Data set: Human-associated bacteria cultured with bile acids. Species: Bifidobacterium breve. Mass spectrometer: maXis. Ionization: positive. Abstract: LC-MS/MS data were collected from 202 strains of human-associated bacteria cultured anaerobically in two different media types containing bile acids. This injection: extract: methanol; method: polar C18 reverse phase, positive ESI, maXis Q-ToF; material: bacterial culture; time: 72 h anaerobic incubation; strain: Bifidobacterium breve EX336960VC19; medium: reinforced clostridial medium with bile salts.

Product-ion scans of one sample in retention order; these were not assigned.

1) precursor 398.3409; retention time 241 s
MZ: 86.097 98.060 98.097 117.961 126.967 132.979 136.974 140.067 163.110 180.135 204.179 231.001 231.113 247.937 250.915 253.194 257.090 260.929 268.927 270.920 274.031 274.180 277.182 327.305 347.924 350.137 396.315 398.341
Relative intensity: 4 3 5 4 3 4 3 7 4 4 6 4 2 3 4 5 4 3 4 5 3 4 3 6 3 4 3 100

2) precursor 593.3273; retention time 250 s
MZ: 86.096 157.106 171.112 172.079 174.877 246.833 250.957 255.110 262.926 264.151 288.949 309.095 316.085 324.902 342.902 355.256 359.069 372.967 394.061 399.863 425.098 470.260 497.672 498.818 532.333 584.726 591.415 593.328
Relative intensity: 8 6 12 12 7 6 13 6 11 7 10 10 6 10 6 10 8 7 9 6 10 8 10 8 7 7 7 100

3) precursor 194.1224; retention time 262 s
MZ: 79.058 79.103 91.051 107.048 108.054 124.992 125.911 126.151 133.077 135.046 136.045 136.932 154.077 156.084 168.961 179.081
Relative intensity: 7 4 5 60 12 5 3 6 5 100 16 12 6 4 5 4

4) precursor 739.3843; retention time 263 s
MZ: 84.043 84.079 86.058 86.101 100.951 110.072 128.925 129.100 198.092 199.110 278.123 308.191 329.156 334.152 336.930 412.269 413.725 442.887 448.915 519.307 523.298 577.345 586.266 586.848 590.726 655.326 670.315 739.390
Relative intensity: 18 10 12 14 16 10 12 12 11 10 18 10 10 13 11 12 14 11 11 10 13 12 14 12 11 14 16 100

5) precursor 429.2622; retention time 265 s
MZ: 86.094 94.981 133.069 136.917 149.135 198.914 213.160 227.186 237.035 265.105 273.048 291.120 385.242 429.262
Relative intensity: 9 13 11 9 10 12 6 6 10 6 13 11 8 100

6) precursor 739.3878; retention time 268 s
MZ: 80.948 120.081 129.104 138.055 142.123 153.064 157.102 251.005 265.005 312.230 317.210 370.652 376.227 386.134 397.669 436.912 468.014 474.872 528.791 556.789 560.809 597.150 646.967 648.325 672.873 695.367 729.516 739.390
Relative intensity: 16 12 13 13 17 12 14 13 11 12 15 13 11 12 13 15 13 17 12 11 11 11 11 14 12 12 32 100

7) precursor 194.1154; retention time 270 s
MZ: 101.939 102.973 107.048 119.088 131.950 132.005 135.043 136.046 141.950 170.914 171.037 179.067 194.118
Relative intensity: 6 3 26 5 6 5 100 15 3 6 4 6 7

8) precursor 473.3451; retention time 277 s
MZ: 98.920 112.083 119.087 128.950 137.079 155.083 174.081 176.917 191.032 210.991 220.934 224.966 239.938 271.121 312.932 314.885 317.159 330.031 343.034 352.085 365.065 386.816 386.952 423.232 429.264 436.256 460.960 473.345
Relative intensity: 9 6 9 9 6 9 9 9 9 10 10 12 7 6 12 9 9 8 6 8 7 13 9 8 7 6 12 100

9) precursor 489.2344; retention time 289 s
MZ: 80.947 82.947 107.083 119.073 161.026 166.064 189.012 227.129 259.102 304.220 338.064 340.154 369.220 429.233 431.280 432.275 433.242 434.237 435.243 437.243 439.009 447.241 450.293 453.258 454.265 465.251 466.247 489.234
Relative intensity: 56 22 11 7 10 7 7 11 10 9 11 8 8 11 71 16 26 8 13 7 7 65 7 68 12 100 8 16

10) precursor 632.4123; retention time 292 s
MZ: 159.118 213.165 245.152 247.167 273.182 319.246 337.251 355.263 356.267 357.271 373.274 374.277 401.755 410.261 419.761 429.231 431.280 432.281 437.271 447.243 448.244 449.242 449.280 465.254 466.255 467.260 483.261 485.264
Relative intensity: 1 2 2 2 2 3 4 100 26 5 23 5 2 1 2 3 11 2 3 12 5 1 1 29 5 1 7 1

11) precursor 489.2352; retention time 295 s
MZ: 80.948 82.944 123.082 130.987 131.085 161.137 179.035 206.084 209.137 213.167 219.068 229.157 378.237 403.733 429.230 431.278 432.254 432.290 433.240 434.238 447.239 448.251 453.262 454.267 465.254 466.263 483.255 489.239
Relative intensity: 52 39 14 13 12 12 29 12 12 15 12 12 15 12 18 100 12 18 38 25 58 15 67 37 71 20 48 17

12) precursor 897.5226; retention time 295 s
MZ: 80.947 84.080 213.129 242.153 296.198 355.256 358.169 431.277 432.283 453.264 454.268 455.221 465.249 467.211 486.214 489.234 490.242 491.237 492.238 522.247 618.837 659.869 684.227 685.238 765.136 855.518 857.539 861.548
Relative intensity: 4 4 3 3 2 5 3 6 5 12 3 3 6 3 3 100 31 30 8 4 3 3 3 3 3 5 7 5

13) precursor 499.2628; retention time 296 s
MZ: 101.070 123.044 135.006 158.969 177.167 189.166 222.952 251.126 257.992 273.117 281.091 352.961 357.275 361.164 370.124 399.233 409.183 424.186 427.193 435.253 436.251 443.236 453.259 454.261 455.268 479.251 489.256 497.176
Relative intensity: 4 3 3 3 4 3 4 3 2 3 3 3 3 3 3 3 6 3 3 12 4 3 100 20 9 3 3 3

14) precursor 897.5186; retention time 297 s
MZ: 82.947 86.098 120.080 178.937 206.061 340.210 392.203 431.278 432.280 453.260 454.265 457.724 459.229 465.249 489.236 490.233 491.235 492.238 513.224 548.277 705.470 760.727 771.861 786.471 839.554 855.540 861.542 888.866
Relative intensity: 3 5 5 4 5 3 4 6 7 35 10 4 3 8 100 28 27 4 3 3 4 4 4 3 4 4 4 3

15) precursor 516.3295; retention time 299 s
MZ: 80.947 107.966 164.930 169.133 176.897 197.128 220.979 262.093 314.861 340.889 355.239 382.155 398.269 411.129 431.226 431.284 435.191 443.181 451.200 453.257 454.257 454.323 465.268 470.246 498.320 502.332 513.048 516.326
Relative intensity: 12 15 15 10 11 15 11 8 10 13 10 8 8 10 8 11 9 12 8 37 16 13 13 9 15 8 8 100

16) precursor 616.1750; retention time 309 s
MZ: 128.953 191.119 243.947 250.909 250.954 252.931 261.069 269.894 270.981 288.904 330.988 341.183 373.974 382.103 395.975 400.964 413.982 415.970 455.987 476.001 477.968 480.928 540.005 556.024 557.168 558.020 558.169 616.180
Relative intensity: 28 15 13 12 14 11 13 11 27 12 12 14 11 13 14 12 22 21 27 15 15 12 49 11 59 13 22 100

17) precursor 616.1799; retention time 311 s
MZ: 80.947 156.014 185.079 199.072 207.981 209.095 250.915 269.933 300.907 316.822 324.852 393.967 415.976 453.201 476.000 477.984 498.153 503.168 514.756 540.009 544.145 557.160 558.021 558.165 559.127 573.144 614.125 616.178
Relative intensity: 6 11 7 8 6 6 7 6 6 7 6 7 6 6 6 19 6 9 7 24 7 44 18 30 7 6 9 100

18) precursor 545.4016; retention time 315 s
MZ: 128.953 150.897 154.886 167.008 178.909 182.928 254.961 278.892 308.824 310.837 320.895 330.026 351.013 386.936 388.912 397.101 418.970 424.000 464.974 470.952 495.001 505.187 508.203 511.288 512.222 526.355 540.012 545.400
Relative intensity: 6 7 9 8 6 7 5 5 9 5 7 8 9 6 10 5 5 5 6 6 8 5 8 11 7 7 7 100

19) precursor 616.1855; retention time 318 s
MZ: 90.976 128.950 156.994 181.958 194.936 250.186 256.907 256.979 259.049 317.088 319.032 333.960 387.237 393.961 455.991 477.988 495.199 544.140 555.147 556.197 557.163 558.165 559.157 560.162 572.140 573.152 599.284 600.338
Relative intensity: 8 19 9 12 9 11 9 11 12 14 11 16 16 8 10 33 8 9 9 10 100 35 18 8 15 13 8 10

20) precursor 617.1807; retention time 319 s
MZ: 125.992 204.972 262.933 268.989 274.926 289.940 291.940 312.011 331.956 352.941 353.957 371.972 373.972 393.970 395.962 413.978 415.971 455.988 457.975 475.996 477.989 540.004 555.188 557.163 558.011 558.170 614.176 617.179
Relative intensity: 5 6 5 6 5 7 9 4 5 4 5 5 4 29 5 25 16 19 4 19 35 100 6 36 26 15 12 36

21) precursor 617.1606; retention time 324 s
MZ: 269.939 289.948 290.924 309.953 316.900 331.949 350.943 353.959 373.963 391.988 393.972 411.977 413.976 415.975 455.993 457.990 475.991 477.986 499.164 540.003 557.166 558.018 558.169 559.175 572.149 602.035 614.169 615.184
Relative intensity: 5 13 12 6 5 12 8 6 8 6 36 8 13 30 39 10 40 46 5 100 45 33 14 8 5 8 12 7

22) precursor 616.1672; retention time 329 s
MZ: 127.040 156.986 163.002 191.961 206.016 229.037 230.121 249.094 290.989 294.978 299.825 319.795 331.954 332.936 412.842 413.977 436.890 449.832 477.985 530.479 540.003 557.163 558.007 558.172 572.150 588.210 601.157 614.176
Relative intensity: 20 21 20 24 24 19 23 19 22 21 29 19 42 23 22 21 23 20 68 25 57 100 41 82 41 30 19 68

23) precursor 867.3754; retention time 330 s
MZ: 140.062 200.947 230.113 237.149 262.917 336.936 420.849 432.196 437.196 439.208 443.297 445.974 448.975 453.168 454.173 455.168 459.156 465.336 473.061 485.259 499.162 509.125 566.107 573.239 591.830 596.788 629.824 685.815
Relative intensity: 7 6 8 6 10 9 6 7 12 8 8 8 6 100 40 9 6 6 8 7 6 10 6 7 7 13 7 7

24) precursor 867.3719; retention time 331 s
MZ: 130.051 205.004 219.150 226.953 228.113 239.185 270.909 279.908 348.214 424.837 437.198 449.674 453.166 454.169 455.163 456.726 472.928 526.869 551.117 568.976 592.142 607.678 608.790 620.813 661.951 734.831 806.013 828.698
Relative intensity: 4 3 3 3 3 4 3 4 3 4 3 3 100 16 11 3 3 3 4 3 3 5 3 4 5 4 3 4

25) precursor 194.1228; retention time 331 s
MZ: 77.039 95.048 107.048 115.009 121.028 135.044 136.048 149.059 149.083 154.075 177.958
Relative intensity: 10 9 43 7 8 100 7 7 8 14 12

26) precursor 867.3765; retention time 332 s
MZ: 91.978 158.964 209.092 226.965 230.114 251.148 270.977 330.918 389.041 437.197 453.046 453.113 453.169 454.171 455.173 505.285 526.793 575.137 598.666 613.294 626.846 629.867 632.307 644.010 672.096 696.230 702.776 854.400
Relative intensity: 3 4 3 2 4 2 3 3 2 6 2 4 100 31 13 2 3 2 2 2 2 2 3 3 2 3 2 2

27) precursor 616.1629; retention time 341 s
MZ: 152.061 217.028 217.081 239.051 245.940 249.163 287.951 326.903 331.964 342.872 374.891 393.970 400.900 436.976 470.119 475.988 477.982 499.174 540.001 545.171 550.310 555.158 557.164 558.015 558.163 559.182 572.142 614.193
Relative intensity: 8 8 9 8 9 9 7 7 13 7 7 18 9 8 8 17 11 10 21 8 10 16 100 21 50 14 15 29

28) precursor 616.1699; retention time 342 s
MZ: 99.986 125.992 141.104 143.998 157.099 208.967 274.773 292.007 331.950 333.967 369.196 393.966 413.977 455.985 476.000 481.214 498.146 534.790 540.015 543.158 557.165 558.060 558.168 565.379 572.171 573.178 614.175 616.178
Relative intensity: 4 4 4 4 4 7 4 4 4 5 6 8 5 8 6 4 5 4 19 6 41 4 30 4 6 5 13 100

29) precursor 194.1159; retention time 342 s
MZ: 85.941 98.057 107.049 109.099 124.110 135.044 136.044 160.922 161.979 166.113 192.106 194.117
Relative intensity: 7 8 29 4 9 100 5 5 7 7 8 11

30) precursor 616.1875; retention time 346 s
MZ: 230.053 290.938 300.875 331.008 331.955 353.959 371.909 392.831 411.214 413.112 422.938 424.897 457.983 498.155 525.288 540.010 555.172 556.163 557.164 558.021 558.169 559.162 560.183 572.148 574.158 587.160 614.175 616.179
Relative intensity: 10 9 8 8 9 17 10 8 10 8 10 8 8 19 8 40 12 9 70 11 33 12 8 8 8 8 12 100

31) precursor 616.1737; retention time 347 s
MZ: 115.965 128.951 204.972 227.102 230.913 252.121 263.942 264.930 274.903 290.011 393.953 408.882 413.969 463.243 477.979 513.133 540.000 556.180 557.165 558.159 559.116 567.096 567.234 572.152 573.224 612.500 614.186 616.178
Relative intensity: 4 4 4 3 4 4 4 3 5 3 4 3 6 3 3 6 8 7 53 24 4 4 4 5 4 5 7 100

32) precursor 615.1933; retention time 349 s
MZ: 80.944 127.039 129.102 134.928 174.133 175.036 285.958 323.053 336.012 340.815 348.912 364.881 371.828 450.987 455.017 472.526 502.535 520.153 531.010 542.153 557.165 557.216 558.168 558.569 579.218 591.982 598.318 613.197
Relative intensity: 8 8 11 8 8 9 9 8 13 10 11 8 8 9 10 12 8 9 9 10 100 10 54 10 9 9 9 9

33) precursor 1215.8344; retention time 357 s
MZ: 415.282 431.263 432.260 437.265 438.263 467.275 823.539 824.544 825.546 826.549 827.542 828.522 829.556 830.560
Relative intensity: 1 8 3 24 4 1 100 46 19 4 2 1 44 11

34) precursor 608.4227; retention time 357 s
MZ: 81.071 135.119 147.117 161.132 163.148 167.109 181.123 189.164 203.175 217.038 217.195 229.194 243.208 247.171 249.185 275.210 321.263 340.269 357.280 358.284 359.290 403.273 421.274 431.248 432.253 449.258 450.257 467.268
Relative intensity: 3 7 4 4 3 5 6 3 4 3 3 4 3 3 3 3 3 5 100 35 8 3 3 17 3 22 7 14

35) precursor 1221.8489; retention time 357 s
MZ: 435.254 437.264 438.267 439.272 455.276 811.554 823.540 824.540 825.546 826.561 827.533 828.543 829.557 830.559 831.561 832.575
Relative intensity: 1 47 12 4 2 1 3 10 12 2 3 2 100 44 14 2

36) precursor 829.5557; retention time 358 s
MZ: 322.258 340.271 352.347 401.308 412.691 415.284 416.297 435.233 437.193 437.263 438.150 438.201 438.270 439.184 439.282 455.284 456.284 582.523 593.348 600.371 627.385 636.427 637.878 747.003 747.642 757.500 827.511 829.560
Relative intensity: 1 1 1 1 1 11 4 2 19 100 1 6 20 2 3 2 2 2 1 1 2 2 1 2 1 3 2 6

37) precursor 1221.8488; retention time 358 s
MZ: 285.135 437.262 438.266 439.276 469.272 636.377 759.005 799.529 812.564 823.536 824.544 825.545 826.483 826.549 827.254 827.556 828.535 829.450 829.556 830.564 831.564 831.730 832.564 835.162 836.688 847.535 985.477 1213.295
Relative intensity: 1 47 10 2 2 2 1 2 2 5 14 14 2 5 1 5 4 3 100 53 12 1 3 1 1 2 1 2

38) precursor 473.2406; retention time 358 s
MZ: 80.947 82.944 83.060 99.990 107.047 161.021 176.116 181.089 250.176 315.214 366.704 377.817 395.195 395.221 396.224 413.233 415.239 415.278 430.231 431.240 431.286 432.235 433.291 437.260 438.270 438.505 449.262 467.263
Relative intensity: 100 55 20 10 9 8 9 8 11 9 12 8 9 13 11 34 12 57 8 22 10 12 25 100 24 10 45 13

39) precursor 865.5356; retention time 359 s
MZ: 80.949 157.062 204.922 206.933 212.104 226.950 243.139 267.119 437.265 438.734 473.241 474.253 475.240 475.300 476.241 476.319 477.248 615.159 618.172 627.027 670.835 682.271 683.670 685.136 824.551 825.520 851.547 862.492
Relative intensity: 13 3 4 4 4 7 4 5 30 4 100 15 33 4 6 4 9 4 3 3 4 5 3 3 6 4 3 3

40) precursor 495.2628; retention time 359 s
MZ: 80.951 95.084 123.118 153.072 161.132 288.920 304.981 335.136 395.184 395.218 411.205 413.238 415.282 431.237 432.253 433.285 436.275 437.232 437.270 438.272 449.264 450.253 451.260 455.272
Relative intensity: 9 9 8 11 10 8 9 7 15 8 8 10 8 11 16 11 9 10 100 26 6 8 14 12

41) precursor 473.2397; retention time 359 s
MZ: 80.947 82.946 140.071 145.013 173.132 181.123 209.073 248.960 294.902 296.903 319.060 355.953 395.232 413.234 415.281 416.281 417.231 431.258 433.312 434.234 435.241 437.262 438.261 449.258 453.227 467.274 468.259 473.240
Relative intensity: 100 17 26 10 4 8 7 7 5 9 7 11 20 37 43 15 5 38 7 11 8 46 6 25 7 22 7 12

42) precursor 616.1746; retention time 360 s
MZ: 81.067 227.085 267.941 269.948 352.775 393.974 403.159 413.988 437.265 455.977 478.010 495.226 499.173 505.267 523.109 540.003 556.175 557.165 558.144 558.171 559.172 564.295 567.164 572.147 573.168 578.194 614.177 616.179
Relative intensity: 4 4 3 5 3 8 3 3 11 6 4 3 4 3 3 11 6 45 4 4 4 3 4 6 3 3 10 100

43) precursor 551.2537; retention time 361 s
MZ: 86.061 110.102 140.067 162.927 200.953 216.918 241.023 320.835 357.272 358.265 372.459 385.865 414.235 415.275 431.239 433.296 437.264 438.271 439.262 450.255 454.196 455.275 468.271 495.151 495.228 505.251 507.187 507.233
Relative intensity: 12 7 4 5 4 4 5 4 5 4 3 5 4 6 4 4 100 19 4 4 5 12 4 5 5 18 5 5

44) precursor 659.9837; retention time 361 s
MZ: 147.117 154.996 212.036 216.940 247.207 266.966 358.289 365.095 389.125 423.188 437.262 439.297 450.253 453.282 458.899 464.230 514.002 540.749 557.169 557.520 558.168 616.180 617.184 618.179 619.053 635.201 636.205 643.825
Relative intensity: 8 6 8 7 6 8 9 6 10 12 17 8 7 6 9 8 10 10 6 7 19 100 40 15 13 6 7 9

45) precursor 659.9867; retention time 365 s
MZ: 90.976 100.075 128.954 131.007 200.952 247.103 252.944 262.914 263.860 286.151 298.891 302.984 322.859 340.021 378.862 416.290 416.887 437.277 461.975 472.266 476.816 498.715 554.072 556.706 557.169 616.178 617.176 617.234
Relative intensity: 10 12 25 11 13 12 11 9 10 13 11 11 10 10 9 9 9 10 10 9 11 18 10 10 13 100 18 12

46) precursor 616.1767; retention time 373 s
MZ: 128.953 164.931 220.938 226.945 253.028 259.931 269.937 329.953 333.942 351.044 374.030 393.972 413.977 415.282 455.988 498.159 506.145 540.002 543.137 555.159 557.167 558.020 558.169 559.163 559.270 601.304 614.190 616.176
Relative intensity: 5 3 3 3 4 3 3 3 3 3 4 3 4 3 4 6 3 10 4 6 56 4 24 9 3 3 13 100

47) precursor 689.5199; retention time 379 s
MZ: 158.964 176.970 190.942 194.931 200.952 216.925 218.923 226.960 227.951 231.029 264.930 265.133 302.892 303.174 321.769 327.124 332.142 357.912 377.774 460.744 490.902 495.141 526.774 645.018 646.133 670.129 674.497 689.515
Relative intensity: 8 10 7 12 12 14 8 7 8 10 7 7 7 8 6 7 8 9 7 10 9 7 9 7 8 8 8 100

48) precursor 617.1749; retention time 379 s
MZ: 200.951 277.087 279.186 285.115 310.933 320.888 370.889 373.970 393.973 395.964 413.981 415.973 455.993 461.260 476.001 477.991 498.298 522.789 540.004 557.161 558.023 558.170 559.168 597.130 614.176 615.184 615.448 617.178
Relative intensity: 4 6 4 4 4 5 5 4 6 4 8 6 6 5 11 9 4 4 23 41 9 22 8 6 13 7 10 100

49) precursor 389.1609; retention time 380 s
MZ: 90.978 91.054 147.115 155.984 184.071 184.888 209.011 211.026 211.054 212.032 215.181 227.179 229.032 246.827 247.044 248.044 269.044 271.078 287.057 288.057 289.043 305.067 306.067 323.075 324.075 325.074 355.264 386.251
Relative intensity: 10 30 8 10 10 12 14 42 9 11 8 12 29 8 100 33 14 10 71 8 9 17 17 37 43 12 13 8

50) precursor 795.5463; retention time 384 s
MZ: 80.942 90.975 136.073 178.994 182.897 190.925 218.074 226.947 320.861 396.960 400.892 408.895 420.849 443.124 455.070 521.254 524.749 526.956 559.300 608.875 619.005 628.746 645.035 667.494 678.161 710.019 780.866 795.540
Relative intensity: 10 10 9 11 8 8 10 20 15 10 11 8 12 9 9 9 8 8 14 9 12 8 10 10 14 8 10 100

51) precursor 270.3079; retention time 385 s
MZ: 86.107 112.048 124.082 184.206 186.219 187.226 227.175 254.141 254.256
Relative intensity: 27 35 26 72 100 43 36 34 24
